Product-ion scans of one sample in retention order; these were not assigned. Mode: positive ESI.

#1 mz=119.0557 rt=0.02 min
strong (>30%): 93.050 92.070 92.045 90.034

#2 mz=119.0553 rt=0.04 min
strong (>30%): 93.046 92.054 59.053 55.990

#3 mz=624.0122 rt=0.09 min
strong (>30%): 622.029
medium (5-30%): 540.005 477.991
weak (<5%): 558.014 541.004 475.992 455.987 415.972 393.970 351.958 331.953

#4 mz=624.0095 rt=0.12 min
strong (>30%): 622.028
medium (5-30%): 540.006
weak (<5%): 558.017 541.010 477.992 475.995 455.990 413.979 393.969 331.950

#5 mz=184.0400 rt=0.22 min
strong (>30%): 124.023 119.018 101.007
medium (5-30%): 179.038 163.015 162.036 161.028 145.010 144.028 143.018 142.034 137.026 125.026 120.019 103.001 102.006 87.907 82.997

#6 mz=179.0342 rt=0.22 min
strong (>30%): 98.974
medium (5-30%): 177.019 170.957 161.028 145.016 143.909 143.018 133.071 128.958 121.018 119.019 116.985 105.021 102.965 101.005 97.075 71.052 66.888

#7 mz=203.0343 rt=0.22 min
strong (>30%): 143.019 124.024 119.018 101.008
medium (5-30%): 179.039 163.024 161.032 160.044 145.012 144.024 142.038 126.018 125.025 120.019 103.006 102.967 102.009 98.974

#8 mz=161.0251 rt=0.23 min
strong (>30%): 145.073 98.974
medium (5-30%): 146.082 142.033 135.028 132.068 131.057 120.015 119.059 119.016 116.992 102.963 101.006 97.020 92.057 91.056 84.996 84.978

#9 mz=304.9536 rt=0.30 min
strong (>30%): 164.921
medium (5-30%): 263.034 261.028 243.017 240.952 239.975 225.013 222.962 220.023 184.005 182.995 182.931 180.898 146.921 140.990 112.858 104.989 98.971

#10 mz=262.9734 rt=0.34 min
strong (>30%): 202.075 161.049 160.045 144.033 143.037 142.034 125.025
medium (5-30%): 205.031 179.060 178.060 162.049 162.006 160.980 146.920 126.021 124.026 103.004 98.971

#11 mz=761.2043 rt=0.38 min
strong (>30%): 141.114
medium (5-30%): 758.222 263.062 142.113 127.039 112.088
weak (<5%): 689.217 649.702 643.659 622.028 612.709 608.135 587.148 572.426 434.112 350.010 98.063 62.889

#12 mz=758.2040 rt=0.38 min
strong (>30%): 141.114
medium (5-30%): 758.201 749.719 694.239 611.125 596.170 507.123 497.148 487.202 446.114 344.080 333.665 191.108 178.058 176.086 145.054 142.115 112.085

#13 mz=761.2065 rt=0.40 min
strong (>30%): 141.113
medium (5-30%): 142.117 112.085
weak (<5%): 622.071 622.029 620.636 600.114 524.168 355.032 225.986 163.057 143.124 129.051 121.040 98.071

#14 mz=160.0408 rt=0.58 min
strong (>30%): 145.075
medium (5-30%): 157.030 155.036 154.833 146.082 144.081 143.038 141.049 134.069 132.066 131.069 124.009 123.067 120.020 98.971
weak (<5%): 153.923 119.047

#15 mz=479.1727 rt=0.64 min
strong (>30%): 204.085 186.075 168.065 144.064 138.055
medium (5-30%): 364.977 363.031 276.107 267.101 235.016 217.040 205.097 145.054 139.056 126.055 124.052 109.027 97.049

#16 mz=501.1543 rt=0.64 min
strong (>30%): 430.151 429.147 425.167 377.150 330.975 326.109 299.101 298.095 290.854 284.862 278.849 277.006 267.010 227.070 180.887 168.042 138.054 119.059

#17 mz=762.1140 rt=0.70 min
strong (>30%): 141.113
medium (5-30%): 142.116 112.085
weak (<5%): 622.025 604.902 574.024 519.852 494.519 485.789 454.456 413.966 336.938 142.178 114.089 103.009

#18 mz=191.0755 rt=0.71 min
strong (>30%): 173.071 145.076 131.060
medium (5-30%): 174.076 146.080 132.065 119.059 104.048 92.050
weak (<5%): 191.078 149.082 147.090 146.105 143.057 132.958 116.101 111.074 49.918

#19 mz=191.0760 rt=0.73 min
strong (>30%): 173.072 145.076 131.060
medium (5-30%): 174.075 146.077 133.077 132.973 132.065 92.048
weak (<5%): 151.980 149.043 145.035 144.999 135.098 131.970 128.051 105.054 97.989

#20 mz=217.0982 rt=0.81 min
strong (>30%): 98.974
medium (5-30%): 217.098 190.064 176.016 173.973 158.011 150.971 143.963 137.037 134.999 133.968 132.959 131.954 117.002 116.982 116.923 114.949 102.009

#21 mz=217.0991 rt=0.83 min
strong (>30%): 132.958 98.974
medium (5-30%): 200.003 199.096 191.969 187.058 160.047 158.012 150.964 149.957 143.956 142.957 141.962 139.998 135.970 116.988 114.944 112.955

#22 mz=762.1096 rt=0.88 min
strong (>30%): 141.113
medium (5-30%): 142.115 112.085
weak (<5%): 602.054 420.778 407.056 381.154 249.007 157.088 143.123 141.061 140.929 133.829 129.983 129.021 114.040 103.123 98.069

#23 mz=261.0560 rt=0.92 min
strong (>30%): 98.975
medium (5-30%): 199.995 180.066 171.032 161.043 159.998 158.997 146.998 145.082 145.045 144.030 143.032 142.041 136.001 129.056 124.025 116.986 106.035

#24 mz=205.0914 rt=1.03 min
strong (>30%): 187.086 159.093
medium (5-30%): 205.091 188.093 163.017 148.008 146.058 145.074 145.009 144.076 142.067 132.069 131.062 130.069 119.062 118.065 115.054 66.024

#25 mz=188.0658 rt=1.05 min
strong (>30%): 145.075 132.068 131.061
medium (5-30%): 173.107 171.089 167.035 159.093 156.064 153.024 146.082 145.002 144.079 142.058 133.069 131.003 117.056 102.995 63.900

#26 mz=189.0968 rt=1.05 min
strong (>30%): 145.077 132.066 131.059
medium (5-30%): 171.092 156.064 146.083 141.974 133.072 129.062 125.099 119.059 114.923 112.955 111.073 111.042 104.046 97.067 95.088

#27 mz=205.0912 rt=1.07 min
strong (>30%): 187.087 159.091 132.066
medium (5-30%): 188.062 176.028 163.016 160.096 157.085 145.009 141.020 133.075 133.003 131.061 129.046 123.011 119.054 115.006 96.996

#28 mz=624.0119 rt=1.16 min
strong (>30%): 622.028
medium (5-30%): 540.007 477.987
weak (<5%): 558.010 541.008 476.000 457.986 455.982 291.943

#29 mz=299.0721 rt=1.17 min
strong (>30%): 187.029 169.018
medium (5-30%): 237.139 205.040 197.030 189.026 169.124 167.071 159.052 159.030 154.056 149.994 141.025 132.075 128.956 123.006 120.865 98.975

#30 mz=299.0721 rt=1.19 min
strong (>30%): 187.028 169.016
medium (5-30%): 236.118 205.032 204.005 202.044 188.027 170.021 169.084 167.069 159.032 143.038 143.004 141.115 141.023 131.961 125.026 123.012

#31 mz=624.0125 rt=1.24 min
strong (>30%): 622.028
medium (5-30%): 540.005
weak (<5%): 558.016 541.006 477.992 455.988 413.980 393.965

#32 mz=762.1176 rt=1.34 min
strong (>30%): 141.114
medium (5-30%): 142.118 112.087
weak (<5%): 678.872 622.049 571.868 543.116 531.129 227.072 197.119 181.082 143.128 142.143 102.107 95.102 75.073 72.075 57.976

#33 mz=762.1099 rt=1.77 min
strong (>30%): 141.114
medium (5-30%): 143.126 142.117 112.087
weak (<5%): 759.715 625.683 550.967 525.056 501.001 497.956 439.806 434.932 428.013 186.121 98.067 92.011 73.049 46.061

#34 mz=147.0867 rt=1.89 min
strong (>30%): 132.067
medium (5-30%): 147.089 145.074 133.062 132.121 131.060 121.033 105.032 104.046 93.032 88.952

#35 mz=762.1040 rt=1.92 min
strong (>30%): 141.114
medium (5-30%): 143.126 142.122 112.087 98.069
weak (<5%): 674.414 644.018 623.010 622.052 619.956 611.046 555.111 528.827 517.899 478.105 247.053 225.108 49.934

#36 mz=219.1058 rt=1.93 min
strong (>30%): 201.105 173.108 132.068 98.974
medium (5-30%): 187.025 174.110 159.096 145.077 134.994 133.072 131.057 130.892 124.018 119.922 116.988 109.064 99.981 97.071

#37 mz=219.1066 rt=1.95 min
strong (>30%): 201.101 173.107 132.068 131.060 98.973
medium (5-30%): 201.133 180.980 173.082 160.095 158.089 154.039 147.011 139.075 137.060 134.959 133.071 116.983 105.038

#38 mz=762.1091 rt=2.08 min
strong (>30%): 141.113
medium (5-30%): 142.118 112.088
weak (<5%): 699.151 643.986 633.993 622.015 499.440 476.073 458.965 453.871 347.025 284.017 239.137 225.076 143.127 108.045 85.971

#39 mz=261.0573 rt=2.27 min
strong (>30%): 98.974
medium (5-30%): 219.063 178.007 177.003 175.994 173.997 164.032 163.076 159.000 156.970 144.033 142.033 133.087 133.062 132.066 130.997 109.984 107.083

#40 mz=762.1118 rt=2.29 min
strong (>30%): 141.113
medium (5-30%): 595.543 142.116 112.087
weak (<5%): 636.002 622.048 560.244 552.892 455.028 399.095 374.371 170.066 143.128 139.951 127.142 124.870 98.072 62.037

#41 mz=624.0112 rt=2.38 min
strong (>30%): 622.028
medium (5-30%): 540.005
weak (<5%): 558.013 541.009 477.990 475.991 415.969 413.978 393.969 331.951

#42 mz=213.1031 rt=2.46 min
strong (>30%): 142.954 132.959
medium (5-30%): 213.106 191.974 176.062 158.937 152.054 150.971 147.962 143.967 140.971 139.006 137.035 131.949 130.967 116.931 114.947 112.954

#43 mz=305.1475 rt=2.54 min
strong (>30%): 303.143 302.949 290.179 265.009 227.037 226.971 225.096 222.971 221.042 215.116 214.108 191.085 185.036 165.021 148.051 121.061 113.059 96.068

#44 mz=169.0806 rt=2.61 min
strong (>30%): 123.080
medium (5-30%): 167.159 156.065 151.079 143.833 134.099 125.106 124.083 119.046 115.054 111.076 109.063 108.053 105.070 98.973 98.002 96.096 95.086

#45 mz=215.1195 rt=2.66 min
strong (>30%): 150.967 142.954 132.958 131.948 114.947
medium (5-30%): 200.062 187.066 149.958 134.960 132.068 116.000 115.000 98.998 98.975 97.990 91.054 74.016 68.038

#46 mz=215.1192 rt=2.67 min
strong (>30%): 150.970 142.955 132.957 114.945 98.976
medium (5-30%): 213.137 191.061 169.050 158.937 149.964 133.963 131.949 130.964 116.926 113.962 111.080 105.069 89.941

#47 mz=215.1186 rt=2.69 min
strong (>30%): 150.969 142.954 132.959
medium (5-30%): 213.140 173.965 172.103 165.016 149.958 147.085 144.061 131.953 126.053 120.081 116.924 114.946 110.975 98.973 96.012

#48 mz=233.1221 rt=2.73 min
strong (>30%): 215.118 187.123 132.957 132.068 131.060
medium (5-30%): 216.124 188.125 173.110 172.099 158.937 150.972 145.075 131.973 131.951 114.946 113.059 111.076 109.065

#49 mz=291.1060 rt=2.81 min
strong (>30%): 203.120 145.078
medium (5-30%): 232.120 224.010 209.993 191.974 189.043 188.109 188.071 186.110 185.102 185.048 183.932 172.991 172.971 149.092 146.079 119.044

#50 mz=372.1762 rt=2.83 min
strong (>30%): 103.037
medium (5-30%): 309.145 297.159 279.143 267.117 233.105 227.285 207.127 191.096 186.096 175.103 147.065 144.949 137.039 131.072 121.087 119.067 104.040

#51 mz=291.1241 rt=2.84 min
strong (>30%): 203.118 145.074
medium (5-30%): 289.163 211.125 208.997 204.125 203.940 191.971 187.049 173.959 147.088 146.924 146.100 146.079 132.956 131.979 130.998 111.116

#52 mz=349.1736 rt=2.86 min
strong (>30%): 347.154 325.129 287.125 277.102 272.123 267.107 209.014 207.090 204.093 199.059 186.995 175.002 171.100 164.962 161.012 134.064 133.101 119.081

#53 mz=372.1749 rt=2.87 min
strong (>30%): 103.038
medium (5-30%): 370.173 279.144 272.946 240.017 235.115 226.019 207.122 191.091 178.084 165.112 163.097 148.097 147.068 143.814 138.089 133.088 119.068

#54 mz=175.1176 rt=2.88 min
strong (>30%): 133.072 132.068 131.059
medium (5-30%): 173.108 146.086 145.074 143.056 142.952 119.058 116.968 108.032 98.972
weak (<5%): 156.104 156.072 147.040 134.961 104.045 92.051

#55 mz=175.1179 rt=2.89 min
strong (>30%): 132.068 131.060
medium (5-30%): 173.107 159.082 159.050 158.080 157.076 147.119 146.083 145.076 144.076 140.952 133.071 132.130 98.970 93.051 92.047 54.021

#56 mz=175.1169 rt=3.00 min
strong (>30%): 132.068 131.061
medium (5-30%): 173.113 160.037 157.076 153.970 152.980 145.071 144.081 142.978 140.959 133.072 120.048 119.055 119.020 104.050 98.977 97.996

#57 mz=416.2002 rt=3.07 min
strong (>30%): 103.038
medium (5-30%): 295.173 251.150 235.118 231.005 207.125 191.093 177.113 175.097 147.065 133.085 103.075
weak (<5%): 353.177 341.178 163.099 147.099 131.071 119.073

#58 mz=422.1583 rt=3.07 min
strong (>30%): 363.163
medium (5-30%): 365.171 364.165 306.163 305.160
weak (<5%): 345.166 332.206 320.139 318.003 305.204 303.082 303.008 296.764 210.008 209.121 190.978 186.979 107.049

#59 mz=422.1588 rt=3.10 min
strong (>30%): 364.163 363.161
medium (5-30%): 405.160 375.153 365.175 364.211 305.159 304.009 298.696 251.124 224.095 217.113 209.040 154.951 154.064 144.048 142.076 139.051

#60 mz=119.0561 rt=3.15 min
strong (>30%): 119.060
medium (5-30%): 93.050 92.050

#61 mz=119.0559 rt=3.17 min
strong (>30%): 119.060
medium (5-30%): 110.994 92.047 51.056

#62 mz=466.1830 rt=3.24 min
strong (>30%): 407.189
medium (5-30%): 409.194 408.191 367.081 363.150 350.188 349.182 281.041 279.019 224.993
weak (<5%): 347.169 340.202 335.082 249.120 244.151 153.086 142.124 131.083

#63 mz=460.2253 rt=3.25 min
strong (>30%): 147.098 103.038
medium (5-30%): 401.112 395.220 320.063 235.119 207.121 191.089 177.116 175.100 163.093 159.110 147.065 133.085 131.069 119.073 103.070 99.054

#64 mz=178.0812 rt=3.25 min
strong (>30%): 136.076 94.063
medium (5-30%): 174.822 160.075 147.037 138.089 137.082 135.067 133.071 131.063 129.995 120.044 117.059 116.065 110.041 106.066 98.977 53.059

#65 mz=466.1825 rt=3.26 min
strong (>30%): 407.190
medium (5-30%): 425.975 409.230 408.191 349.183 340.099 322.932 315.255 282.127 282.043 281.046 279.025 243.000 227.985 224.992 219.069 178.095 132.091

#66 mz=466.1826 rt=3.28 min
strong (>30%): 408.197 407.193 383.141 301.066 281.042
medium (5-30%): 410.207 353.957 301.200 297.032 281.099 263.157 256.089 233.084 223.127 213.117 211.064 195.982 175.111

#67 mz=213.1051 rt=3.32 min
strong (>30%): 150.970 142.953 132.957
medium (5-30%): 191.977 182.014 161.091 161.025 155.003 149.966 146.943 138.969 131.950 130.965 116.000 114.946 109.064 107.085 98.975

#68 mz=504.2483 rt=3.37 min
strong (>30%): 103.037
medium (5-30%): 295.176 251.146 235.118 207.120 191.090 177.112 175.094 164.100 163.097 147.065 133.085 131.069 121.084 119.071 117.097 104.040 103.071

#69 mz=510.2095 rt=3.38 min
strong (>30%): 452.217 451.213
medium (5-30%): 477.171 470.565 456.132 450.999 407.196 293.154 291.149 278.876 239.054 226.133 225.072 211.041 182.087 159.078 147.112 96.049

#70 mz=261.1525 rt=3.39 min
strong (>30%): 243.150 215.155 132.067
medium (5-30%): 244.153 216.159 159.092 145.076 133.074 131.059 98.974
weak (<5%): 245.155 201.142 187.121 173.108 172.098 158.082 157.074 146.082

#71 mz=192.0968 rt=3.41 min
strong (>30%): 150.091 149.083 134.060 108.079
medium (5-30%): 174.092 151.093 135.065 132.080 107.071 106.064
weak (<5%): 190.089 181.074 148.075 131.075 117.060 109.082

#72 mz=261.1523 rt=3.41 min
strong (>30%): 243.151 215.155 132.067
medium (5-30%): 245.154 244.152 216.155 201.143 173.108 172.102 158.087 145.077 133.077 131.058 98.974
weak (<5%): 209.111 171.091 159.091 146.082

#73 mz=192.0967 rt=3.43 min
strong (>30%): 150.091 149.084 134.060 108.079 107.072 106.063
medium (5-30%): 174.092 151.093 135.063 132.079
weak (<5%): 181.074 164.107 159.073 148.076 131.074 120.077 109.083 93.055

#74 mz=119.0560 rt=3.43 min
strong (>30%): 119.059
medium (5-30%): 95.054 92.049 91.041

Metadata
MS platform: impact
Study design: Marine sea surface water and sea spray aerosol samples were collected over a period of weeks in a mesocosm-type study (CAICE). Surface water was extracted on C18 or carbon (CARB) solid-phase filters and compared with aerosol samples by LC-MS.
Sample: extract: aerosol headspace collection; method: injection 10 uL; material: sea spray aerosol
Study: CAICE CARB C18 Aerosol Headspace Samples Maxis Impact LCMS Runs
Tags: CAICE
Accession: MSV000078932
